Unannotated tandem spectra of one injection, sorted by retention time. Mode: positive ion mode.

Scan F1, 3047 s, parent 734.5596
(184.056 999)
(185.014 240)
(505.272 189)
(353.352 161)
(523.393 159)
(468.144 72)
(438.300 72)
(450.466 71)

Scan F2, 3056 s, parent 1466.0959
(733.593 999)
(732.697 900)
(747.663 160)
(746.660 134)
(734.574 125)
(916.675 66)
(915.666 54)
(1406.146 45)

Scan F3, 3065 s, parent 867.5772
(685.500 999)
(809.526 273)
(863.333 54)
(686.466 41)

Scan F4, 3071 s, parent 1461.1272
(915.606 999)
(732.576 735)
(729.609 525)
(746.585 62)
(912.718 38)
(743.627 36)
(711.664 28)

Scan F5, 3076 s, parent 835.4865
(650.598 999)
(184.012 805)
(652.554 533)
(748.485 517)
(737.529 417)
(551.094 332)
(207.855 200)
(186.049 188)
(185.036 152)
(627.563 139)
(415.372 137)
(552.233 134)
(817.544 130)
(747.514 115)
(628.595 115)
(506.343 107)
(776.538 78)
(816.731 74)
(655.684 64)
(209.035 63)
(569.594 58)
(715.513 58)
(803.710 54)
(649.598 54)
(352.334 53)
(651.523 45)
(187.197 42)
(750.627 37)

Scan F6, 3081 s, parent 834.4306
(183.995 999)
(649.622 217)
(185.008 185)
(747.599 112)
(736.722 101)
(185.980 83)
(627.628 76)
(207.958 39)
(550.280 26)

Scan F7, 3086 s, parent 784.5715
(184.094 999)
(185.029 258)
(186.175 142)
(766.891 39)
(723.573 36)
(686.651 36)
(545.393 35)
(724.635 34)
(778.224 27)
(527.539 26)
(687.793 23)
(643.582 22)

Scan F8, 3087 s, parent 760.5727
(673.677 999)
(691.675 207)
(184.135 202)
(674.544 117)
(520.513 108)
(652.533 92)
(523.242 89)
(420.731 80)
(185.063 74)
(637.494 64)
(476.314 58)
(750.240 56)
(494.528 51)
(641.541 51)
(650.735 45)
(504.313 43)
(704.611 42)
(743.143 41)
(418.106 40)
(577.010 37)
(377.388 36)
(199.086 30)
(323.655 26)
(438.151 22)

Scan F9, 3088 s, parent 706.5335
(184.012 999)
(608.756 92)
(586.371 82)
(672.331 73)
(468.212 60)

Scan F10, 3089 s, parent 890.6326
(707.467 999)
(831.362 688)
(832.708 280)
(671.504 173)
(708.439 159)
(830.412 121)
(847.669 103)
(705.555 84)
(871.883 77)
(772.891 75)
(703.535 74)
(527.297 71)
(855.625 52)
(628.534 45)
(792.785 39)
(764.772 37)
(750.543 36)
(805.602 34)
(608.569 33)
(651.620 32)
(789.758 21)

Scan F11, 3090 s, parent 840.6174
(655.567 999)
(781.498 581)
(657.502 489)
(653.539 271)
(654.716 137)
(780.814 134)
(218.045 117)
(797.470 76)
(755.465 68)
(207.037 67)
(742.691 66)
(699.693 61)
(184.099 58)
(822.750 53)
(652.623 52)
(242.068 47)
(674.583 43)
(673.780 41)
(782.633 39)
(621.589 37)
(479.879 35)
(564.793 28)
(241.065 27)
(651.720 26)
(697.815 24)
(238.025 23)
(658.754 22)
(740.726 22)

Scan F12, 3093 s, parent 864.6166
(864.607 999)
(805.628 203)
(645.672 173)
(836.783 100)
(625.863 95)
(681.319 74)
(331.187 54)

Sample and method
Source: Mus musculus
MS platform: LTQ Orbitrap Velos
Preparation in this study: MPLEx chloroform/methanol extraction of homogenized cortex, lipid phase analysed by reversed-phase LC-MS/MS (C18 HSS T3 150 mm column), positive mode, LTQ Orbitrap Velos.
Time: 1 days
Strain: C57BL/6J
Extract: MPLEx chloroform/methanol, lipid phase
Material: brain cortex
Treatment: wild-type West Nile virus
Method: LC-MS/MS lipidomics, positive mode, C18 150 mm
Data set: Mouse cortex lipidome response to West Nile Virus
